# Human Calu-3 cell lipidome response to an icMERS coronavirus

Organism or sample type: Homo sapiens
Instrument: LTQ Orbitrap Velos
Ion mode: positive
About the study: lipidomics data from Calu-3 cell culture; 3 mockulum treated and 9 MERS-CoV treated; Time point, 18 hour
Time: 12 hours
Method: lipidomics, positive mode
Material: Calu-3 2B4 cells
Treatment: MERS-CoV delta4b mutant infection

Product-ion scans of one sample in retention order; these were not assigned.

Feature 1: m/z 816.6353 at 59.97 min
ProductMz,height
183.9607,1.000
184.9693,0.263
185.9566,0.098
631.6093,0.272
757.5898,0.139
773.6085,0.087

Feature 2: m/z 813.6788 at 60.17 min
ProductMz,height
183.9959,1.000
207.9249,0.048
628.7023,0.228
629.7543,0.046
715.6887,0.046
753.6869,0.251
754.6945,0.104
771.6562,0.048
795.8524,0.047

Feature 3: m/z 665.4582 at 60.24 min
ProductMz,height
497.2721,0.046
552.3319,0.358
553.3345,0.740
608.3940,0.234
609.3970,1.000
665.4550,0.458

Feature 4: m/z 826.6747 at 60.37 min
ProductMz,height
120.9657,0.046
164.0083,0.058
184.0730,1.000
185.0766,0.145
186.0773,0.047
222.0139,0.065
685.5522,0.089
783.5286,0.104

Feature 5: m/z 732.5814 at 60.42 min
ProductMz,height
95.0852,0.040
184.0732,1.000
266.2841,0.043
267.2873,0.055
339.2891,0.215
340.2925,0.344
341.2952,0.202
364.2612,0.078
365.2644,0.104
366.2669,0.045
367.3206,0.372
368.3240,0.698
369.3265,0.481
393.2962,0.054

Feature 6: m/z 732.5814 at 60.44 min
ProductMz,height
184.0251,0.191
339.2906,0.118
340.3179,0.161
341.3152,0.092
364.3159,0.765
365.2741,1.000
366.2791,0.518
367.3377,0.193
368.3294,0.364
369.3322,0.236
392.3372,0.410
393.3211,0.607
394.3204,0.355
419.3295,0.042
591.5914,0.042
713.7010,0.111
714.6596,0.483

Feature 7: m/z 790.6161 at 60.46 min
ProductMz,height
184.0383,1.000
185.0446,0.187
186.0581,0.046
605.6826,0.968

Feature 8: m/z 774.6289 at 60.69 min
ProductMz,height
183.9731,1.000
184.9464,0.183
505.4005,0.055

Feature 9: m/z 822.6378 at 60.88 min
ProductMz,height
183.9744,1.000
554.5043,0.071
681.6706,0.761
762.6774,0.137
763.6213,0.324

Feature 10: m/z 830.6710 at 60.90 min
ProductMz,height
183.9952,0.162
385.2859,0.228
446.3543,1.000
631.6458,0.046
645.7734,0.050
689.6231,0.040
787.7433,0.053
812.7425,0.148

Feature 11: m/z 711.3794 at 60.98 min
ProductMz,height
319.3035,0.106
337.3184,0.491
339.9867,0.132
441.2863,0.050
442.2576,0.104
564.8101,0.099
565.6102,1.000
586.5716,0.074
587.5898,0.558
590.6155,0.222
591.6043,0.237
612.5814,0.204
613.6868,0.125
693.7593,0.160
694.5027,0.199

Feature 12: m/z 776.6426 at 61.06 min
ProductMz,height
184.0045,1.000
184.9723,0.219
185.9745,0.059
652.6984,0.374

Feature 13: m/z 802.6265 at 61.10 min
ProductMz,height
184.0273,0.646
185.0083,0.052
442.4034,0.070
661.6892,0.173
679.6848,0.079
759.6519,1.000

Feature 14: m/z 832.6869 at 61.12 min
ProductMz,height
184.0732,1.000
185.0770,0.089
387.2888,0.100

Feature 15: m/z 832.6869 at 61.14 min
ProductMz,height
184.0393,0.165
387.2420,0.295
418.4222,0.098
444.4171,0.076
446.4253,1.000
447.4109,0.113
633.6569,0.197
647.7952,0.162
691.7303,0.863
773.6036,0.251
789.7246,0.056
814.7349,0.215

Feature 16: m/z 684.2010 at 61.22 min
ProductMz,height
147.0656,0.094
149.0448,0.271
207.0322,0.091
221.0843,0.447
223.0637,0.066
225.0428,0.252
239.0950,0.125
266.9988,0.092
281.0512,0.176
285.0096,0.163
299.0615,0.116
341.0175,1.000
355.0699,0.642
359.0284,0.693
400.9845,0.157
418.9950,0.043
429.0883,0.401
475.0032,0.076

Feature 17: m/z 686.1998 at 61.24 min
ProductMz,height
147.0653,0.192
149.0446,0.661
151.0414,0.109
207.0323,0.194
221.0841,0.694
222.0847,0.203
223.0792,0.209
225.0428,0.451
226.0429,0.117
227.0390,0.116
239.0946,0.195
266.9989,0.161
268.9955,0.085
281.0506,0.231
282.0515,0.099
283.0482,0.116
285.0093,0.287
286.0099,0.111
287.0063,0.164
299.0612,0.144
341.0171,0.958
342.0177,0.585
343.0150,1.000
355.0698,0.465
356.0701,0.258
357.0670,0.455
359.0282,0.634
360.0283,0.408
361.0255,0.708
400.9839,0.136
401.9843,0.111
402.9818,0.223
429.0876,0.113
430.0888,0.097
431.0867,0.217
476.9998,0.087

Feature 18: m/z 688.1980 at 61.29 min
ProductMz,height
147.0654,0.125
149.0448,0.344
151.0416,0.197
207.0320,0.107
209.0297,0.087
221.0842,0.418
222.0851,0.144
223.0801,0.345
225.0433,0.250
226.0435,0.105
227.0394,0.207
239.0949,0.119
241.0910,0.099
283.0485,0.161
285.0093,0.098
287.0064,0.138
301.0602,0.101
341.0169,0.364
342.0176,0.384
343.0153,1.000
344.0154,0.394
345.0131,0.395
355.0698,0.191
356.0691,0.213
357.0672,0.630
358.0681,0.267
359.0607,0.292
360.0290,0.257
361.0259,0.726
362.0269,0.295
363.0251,0.279
402.9818,0.121
404.9796,0.101
431.0863,0.344
432.0853,0.197
433.0855,0.254

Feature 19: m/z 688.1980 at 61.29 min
ProductMz,height
341.1766,0.040
342.1351,0.078
343.0539,0.169
343.9991,0.069
345.0342,0.077
355.1151,0.053
356.0729,0.070
357.0657,0.243
358.1029,0.093
359.0868,0.123
429.1178,0.138
430.1326,0.261
431.1103,1.000
432.1077,0.584
433.1173,0.867
670.9466,0.041

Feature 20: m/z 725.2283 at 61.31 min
ProductMz,height
361.3038,0.244
362.3105,0.093
364.2686,1.000
365.2701,0.276
386.3217,0.057
600.6113,0.090
601.6772,0.103
627.7288,0.101
666.6588,0.213
669.6948,0.065
681.5255,0.319
682.6409,0.107
706.5889,0.139
707.6724,0.199

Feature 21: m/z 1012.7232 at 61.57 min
ProductMz,height
850.6725,0.120
851.6763,0.041
1012.7255,1.000

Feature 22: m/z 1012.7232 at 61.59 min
ProductMz,height
850.8143,1.000
851.8126,0.153

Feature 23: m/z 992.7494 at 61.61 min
ProductMz,height
264.8612,0.194
309.2753,0.445
329.0004,0.122
449.5078,0.136
459.3552,0.199
504.3462,0.289
553.5402,0.125
596.6793,0.132
605.0509,0.148
627.4783,0.445
629.9474,0.233
645.3677,0.187
649.7670,0.474
650.9816,0.210
651.6805,0.153
667.6207,0.138
668.7492,0.512
676.9117,0.189
753.8487,0.172
796.7183,0.188
809.5933,0.219
810.7982,0.453
811.8460,0.134
812.9835,0.157
830.9686,0.482
885.3616,0.154
932.7128,0.352
933.7365,0.850
939.8417,0.157
946.8837,0.136
954.9368,0.159
960.9400,0.206
974.1690,0.345
974.9881,1.000
975.8893,0.465
983.4490,0.262

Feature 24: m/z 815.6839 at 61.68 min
ProductMz,height
184.0028,1.000
185.0065,0.206
185.9812,0.072
797.8047,0.218

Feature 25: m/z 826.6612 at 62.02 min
ProductMz,height
183.9953,0.818
185.0434,0.122
185.9557,0.052
627.5873,0.211
684.7551,0.061
685.7130,1.000
725.5991,0.055
767.7408,0.054

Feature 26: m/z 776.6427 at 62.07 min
ProductMz,height
184.0070,1.000
184.9953,0.206
185.9855,0.052
652.6786,0.105

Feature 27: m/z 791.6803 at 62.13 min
ProductMz,height
183.9948,1.000
185.0155,0.183
186.0081,0.053
606.6595,0.272
773.8811,0.050

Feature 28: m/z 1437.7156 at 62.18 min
ProductMz,height
370.3568,1.000
498.3774,0.060
642.2545,0.123
669.6296,0.090
737.8861,0.135
748.8407,0.105
751.5816,0.046
763.5258,0.269
770.0137,0.094
774.8235,0.077
794.8253,0.114
796.8065,0.061
800.7103,0.053
816.8490,0.140
824.7726,0.153
826.0054,0.314
827.6268,0.051
828.7717,0.106
837.8763,0.059
839.0018,0.059
1071.8475,0.092
1092.2664,0.136
1180.9480,0.213
1201.8325,0.079
1282.8322,0.066
1293.2789,0.043
1303.5159,0.072
1314.9384,0.050
1350.2900,0.187
1421.3644,0.086

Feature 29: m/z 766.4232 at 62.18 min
ProductMz,height
120.9660,0.127
146.9815,0.123
164.0080,0.176
184.0730,1.000
185.0764,0.047
279.2675,0.041
294.3149,0.088
295.3178,0.088
322.3457,0.079
323.3493,0.059
603.5723,0.048
625.5574,0.046
668.4726,0.160
707.4970,0.073
723.5275,0.144

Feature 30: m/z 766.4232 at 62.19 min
ProductMz,height
183.9943,0.152
428.2820,0.060
625.6277,0.184
668.5649,0.292
707.5407,0.510
723.5440,1.000
748.6578,0.073
749.6404,0.044

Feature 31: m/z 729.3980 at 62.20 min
ProductMz,height
184.1765,0.052
194.2456,0.047
210.1979,0.052
309.3023,0.041
333.3552,0.244
339.1885,0.160
340.3409,0.332
341.1558,0.128
342.0323,0.237
343.0546,0.091
350.8133,0.042
354.4207,0.241
355.3421,0.105
364.2573,0.055
390.4654,0.525
391.4464,0.323
392.4653,0.211
398.4318,0.050
445.3585,0.068
463.4207,0.114
546.6086,0.133
602.6970,0.085
614.5555,0.052
669.0222,0.110
669.8332,0.280
670.7222,0.331
685.7186,0.061
686.6613,0.140
711.7047,1.000
712.4376,0.781
720.5806,0.072

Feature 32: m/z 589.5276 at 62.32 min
ProductMz,height
193.1972,0.046
307.2740,0.252
319.3013,0.042
515.6736,0.059
529.5450,0.059
531.5879,0.063
553.6277,0.069
571.5888,1.000
572.6490,0.157
573.5014,0.051

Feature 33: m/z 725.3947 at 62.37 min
ProductMz,height
339.9487,0.249
351.3395,1.000
706.9006,0.055
707.8041,0.151
708.4692,0.368

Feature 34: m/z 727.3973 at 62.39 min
ProductMz,height
207.2155,0.049
311.3194,0.044
334.4042,0.050
340.0334,0.142
341.1225,0.101
342.1256,0.237
351.4106,1.000
352.3818,0.260
353.4146,0.530
354.3611,0.065
364.4145,0.089
365.3201,0.062
454.4116,0.045
586.7272,0.158
600.9341,0.070
602.6767,0.080
629.8134,0.042
667.6397,0.091
668.7038,0.238
669.8289,0.119
683.6428,0.107
684.7152,0.051
708.8817,0.296
709.7644,0.479
710.6014,0.638

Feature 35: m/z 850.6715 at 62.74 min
ProductMz,height
184.0731,0.139
850.6723,1.000

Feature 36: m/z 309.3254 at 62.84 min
ProductMz,height
309.1867,0.005
309.2208,0.005
309.2357,0.008
309.2534,0.006
309.2684,0.007
309.3262,1.000

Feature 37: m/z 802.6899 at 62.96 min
ProductMz,height
184.0230,1.000
184.9668,0.123
759.6677,0.041
783.8298,0.053
784.7879,0.085
802.7005,0.231

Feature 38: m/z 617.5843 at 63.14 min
ProductMz,height
91.0539,0.035
93.0695,0.209
95.0852,0.562
97.0645,0.195
97.1008,0.248
107.0854,0.187
109.1010,0.411
111.0804,0.041
111.1166,0.131
119.0854,0.042
121.1009,0.368
123.1167,0.243
125.1327,0.042
135.1167,0.328
137.1325,0.096
139.1117,0.043
149.1321,0.149
153.1273,0.035
163.1480,0.081
165.1633,0.034
177.1634,0.037
233.2259,0.039
250.2530,0.225
251.2556,0.045
262.2527,0.128
263.2559,0.054
264.2683,0.116
265.2675,0.040
279.2678,0.358
293.2854,0.038
307.2991,0.495
334.3097,0.129
335.3298,0.309
351.3354,0.115
599.5739,0.136
617.5907,1.000

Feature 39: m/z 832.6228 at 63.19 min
ProductMz,height
184.0202,0.273
385.3160,0.271
448.4376,1.000
789.6779,0.087
814.1219,0.041
814.7912,0.205

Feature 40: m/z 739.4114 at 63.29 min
ProductMz,height
340.0455,0.240
347.4056,0.308
365.3656,1.000
592.6894,0.139
593.8346,0.042
614.6995,0.183
618.7357,0.221
619.6668,0.178
640.6729,0.282
641.7471,0.177
679.7473,0.050
720.6689,0.071
721.9252,0.155
722.5697,0.293
